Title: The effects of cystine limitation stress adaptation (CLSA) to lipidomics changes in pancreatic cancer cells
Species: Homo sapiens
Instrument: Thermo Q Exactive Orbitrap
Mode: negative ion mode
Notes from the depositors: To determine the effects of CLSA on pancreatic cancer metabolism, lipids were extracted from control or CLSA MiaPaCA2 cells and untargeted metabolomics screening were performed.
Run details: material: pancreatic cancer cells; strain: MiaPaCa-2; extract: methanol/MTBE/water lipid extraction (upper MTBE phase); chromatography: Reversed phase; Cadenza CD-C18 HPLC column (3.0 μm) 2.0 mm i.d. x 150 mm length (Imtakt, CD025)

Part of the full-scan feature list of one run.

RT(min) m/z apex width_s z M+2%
29.57 547.0576 4.7e4 208 - -
29.65 231.1242 5.4e4 212 - -
29.68 321.0182 5.4e4 175 - -
29.68 353.0246 5.0e4 248 - -
29.72 353.0047 6.1e4 204 - -
29.72 224.9999 4.9e4 100 - -
29.72 231.0062 4.7e4 112 - -
29.80 197.9638 3.2e5 145 - -
29.80 229.9697 7.6e4 38 - -
29.80 243.9533 6.8e4 14 - -
29.80 537.0171 4.6e4 148 - -
29.84 257.0058 6.6e4 167 - -
29.95 1044.9381 7.0e4 37 - -
29.99 267.9679 5.1e4 169 - -
30.26 247.1706 5.2e4 165 - -
30.30 401.9260 8.3e4 23 - -
30.30 226.9632 7.9e4 106 - -
30.41 387.1519 5.1e4 172 - -
30.67 170.9450 5.6e4 76 - -
30.75 409.3118 6.8e4 101 - -
30.82 322.8934 6.2e4 93 - -
30.88 238.9320 2.1e5 169 - -
30.88 240.9291 9.2e4 123 - -
30.93 243.9532 7.7e4 72 - -
30.93 296.8905 5.2e4 65 - -
30.93 390.8810 5.1e4 89 - -
30.95 194.0829 1.1e5 290 - -
30.95 153.1043 7.6e4 131 - -
30.95 458.8685 7.2e4 61 - -
31.03 323.9096 7.3e4 78 - -
31.07 150.0028 1.2e5 330 - -
31.11 364.8782 4.9e4 48 - -
31.15 609.5606 7.2e4 56 - -
31.15 294.9507 5.9e4 65 - -
31.20 306.9193 2.8e5 140 - -
31.20 403.0216 4.9e4 70 - -
31.23 804.5812 4.8e4 116 - -
31.28 219.1031 7.4e4 280 - -
31.34 374.9070 2.2e5 110 - -
31.34 151.0886 1.3e5 165 - -
31.38 163.0046 4.8e4 30 - -
31.38 459.8848 4.8e4 74 - -
31.40 362.9386 5.0e4 42 - -
31.44 526.8554 5.4e4 55 - -
31.48 423.3274 1.0e5 183 - -
31.48 376.9039 7.8e4 72 - -
31.51 512.8789 6.9e4 53 - -
31.51 332.2810 6.5e4 57 - -
31.51 389.0057 5.0e4 286 - -
31.54 391.8972 6.0e4 67 - -
31.54 179.0358 5.1e4 89 - -
31.58 472.8827 1.2e5 105 - -
31.58 199.1094 6.5e4 153 - -
31.61 271.2279 9.5e4 178 - -
31.61 478.8736 8.1e4 61 - -
31.65 379.2691 9.1e4 114 - -
31.65 581.5276 6.2e4 23 - -
31.65 193.0876 5.3e4 30 - -
31.65 375.2029 4.7e4 74 - -
31.69 308.9164 1.0e5 112 - -
31.69 243.1967 7.2e4 191 - -
31.69 481.4267 7.1e4 76 - -
31.69 594.8444 6.2e4 92 - -
31.69 283.1917 5.4e4 13 - -
31.69 165.9798 5.3e4 94 - -
31.69 371.1715 5.1e4 57 - -
31.72 442.8946 2.0e5 111 - -
31.72 247.0010 7.4e4 181 - -
31.72 291.1451 6.0e4 245 - -
31.72 349.9124 5.3e4 85 - -
31.72 527.8719 5.3e4 15 - -
31.72 290.1329 5.2e4 53 - -
31.76 257.9393 5.2e5 115 - -
31.79 475.2190 9.2e4 38 - -
31.79 444.8915 8.0e4 74 - -
31.79 245.0669 4.6e4 34 - -
31.83 476.8765 1.9e5 108 - -
31.83 510.8821 1.8e5 98 - -
31.83 165.1041 9.0e4 161 - -
31.83 264.9914 6.2e4 182 - -
31.83 459.2242 5.9e4 67 - -
31.83 431.2291 5.7e4 33 - -
31.83 415.1980 4.8e4 26 - -
31.86 367.2648 1.1e5 101 - -
31.86 553.2499 9.8e4 32 - -
31.86 420.1962 8.0e4 44 - -
31.86 311.2019 6.7e4 15 - -
31.86 385.1507 6.4e4 48 - -
31.86 421.1721 6.3e4 30 - -
31.86 419.1566 6.3e4 19 - -
31.86 436.1915 5.8e4 25 - -
31.86 535.2396 5.8e4 31 - -
31.86 580.8679 5.4e4 38 - -
31.86 688.8490 5.2e4 17 - -
31.86 247.1189 5.1e4 32 - -
31.90 239.0929 1.2e5 47 - -
31.90 213.0159 1.1e5 85 - -
31.90 431.1929 9.6e4 40 - -
31.90 423.1878 9.6e4 25 - -
31.90 417.2135 6.1e4 23 - -
31.90 211.1345 5.7e4 288 - -
31.90 241.0721 5.4e4 42 - -
31.94 159.9764 2.5e5 88 - -
31.94 393.1772 6.5e4 34 - -
31.94 464.2217 6.2e4 15 - -
31.94 756.8336 6.0e4 11 - -
31.94 331.1765 6.0e4 30 - -
31.94 361.1872 5.1e4 41 - -
31.97 447.2242 1.2e5 34 1 -
31.97 521.2606 1.2e5 38 - -
31.97 315.1089 1.2e5 25 - -
31.97 461.2034 1.2e5 30 - -
31.97 491.2137 1.0e5 37 - -
31.97 489.2345 7.8e4 19 - -
31.97 689.8527 6.1e4 34 - -
31.97 255.1605 5.3e4 44 - -
32.01 578.8711 2.0e5 88 - -
32.01 479.2140 1.9e5 34 1 -
32.01 519.2449 1.0e5 27 - -
32.01 757.8413 6.0e4 40 - -
32.04 347.1715 1.1e5 41 - -
32.04 507.2446 9.0e4 9 - -
32.09 229.0720 1.0e5 11 - -
32.09 651.8748 7.2e4 21 - -
32.09 236.9303 4.8e4 49 - -
32.11 469.9138 2.4e5 85 - -
32.11 537.9015 2.3e5 62 - -
32.11 589.9021 1.8e5 36 - -
32.11 605.8903 1.6e5 63 - -
32.11 782.8382 1.5e5 40 - -
32.11 156.9818 1.1e5 22 - -
32.11 664.8755 1.0e5 29 - -
32.11 522.9146 8.1e4 29 - -
32.11 160.9746 7.5e4 19 - -
32.11 554.9059 6.7e4 23 - -
32.11 617.8810 6.5e4 30 - -
32.11 387.1150 6.4e4 46 - -
32.15 766.8648 2.3e5 40 - -
32.15 646.8604 2.2e5 60 - -
32.15 259.9361 1.8e5 115 - -
32.15 647.8780 7.0e4 12 - -
32.15 711.8766 6.9e4 18 - -
32.15 986.8025 6.0e4 17 - -
32.18 622.8943 1.2e5 19 - -
32.18 902.8397 1.2e5 27 - -
32.18 850.8273 1.1e5 34 - -
32.18 793.8678 1.1e5 8 - -
32.18 609.8951 1.0e5 8 - -
32.18 196.9476 9.9e4 29 - -
32.18 732.8641 7.8e4 27 2 -
32.18 596.8873 7.6e4 21 - -
32.18 719.8647 7.5e4 14 - -
32.18 758.8719 7.3e4 23 - -
32.18 643.8874 6.8e4 9 - -
32.18 153.0203 6.4e4 16 - -
32.18 575.8989 5.9e4 12 - -
32.22 672.8603 3.8e5 38 - -
32.22 630.8884 3.7e5 52 - -
32.22 562.9002 2.2e5 60 - -
32.22 714.8487 2.0e5 44 - -
32.22 834.8507 1.8e5 31 - -
32.22 673.8794 1.5e5 42 - -
32.22 876.8285 1.4e5 34 - -
32.22 690.8828 1.2e5 17 - -
32.22 741.8638 1.1e5 38 - -
32.22 809.8517 9.4e4 11 - -
32.22 590.9031 7.8e4 12 - -
32.22 918.8135 7.7e4 12 - -
32.22 339.0085 7.3e4 30 - -
32.22 477.1981 7.1e4 27 - -
32.22 402.9076 6.6e4 21 - -
32.22 204.9737 5.6e4 43 - -
32.24 264.9344 4.2e5 45 - -
32.24 698.8766 3.0e5 47 - -
32.24 740.8488 2.8e5 38 - -
32.24 928.8399 1.8e5 29 - -
32.24 426.9241 9.0e4 10 - -
32.24 685.8708 7.5e4 35 - -
32.24 1012.8046 6.7e4 27 - -
32.24 154.9970 5.3e4 22 - -
32.29 536.8840 4.4e5 54 - -
32.29 808.8383 1.9e5 38 - -
32.29 677.8836 9.9e4 22 - -
32.29 242.9436 7.9e4 20 - -
32.29 824.8169 7.6e4 13 - -
32.29 620.8485 7.1e4 16 - -
32.29 706.8599 7.1e4 18 2 -
32.29 631.3888 6.7e4 13 - -
32.29 160.9192 6.4e4 22 - -
32.32 604.8724 4.4e5 45 - -
32.32 792.8650 3.7e5 40 - -
32.32 860.8538 2.8e5 34 - -
32.32 657.8909 1.1e5 31 1 -
32.32 181.9773 7.6e4 21 - -
32.32 634.8927 6.8e4 13 - -
32.32 519.0269 5.6e4 29 - -
32.34 400.9098 5.5e5 56 - -
32.34 699.3765 6.4e4 38 - -
32.34 809.3476 6.0e4 15 - -
32.34 657.3884 5.7e4 15 - -
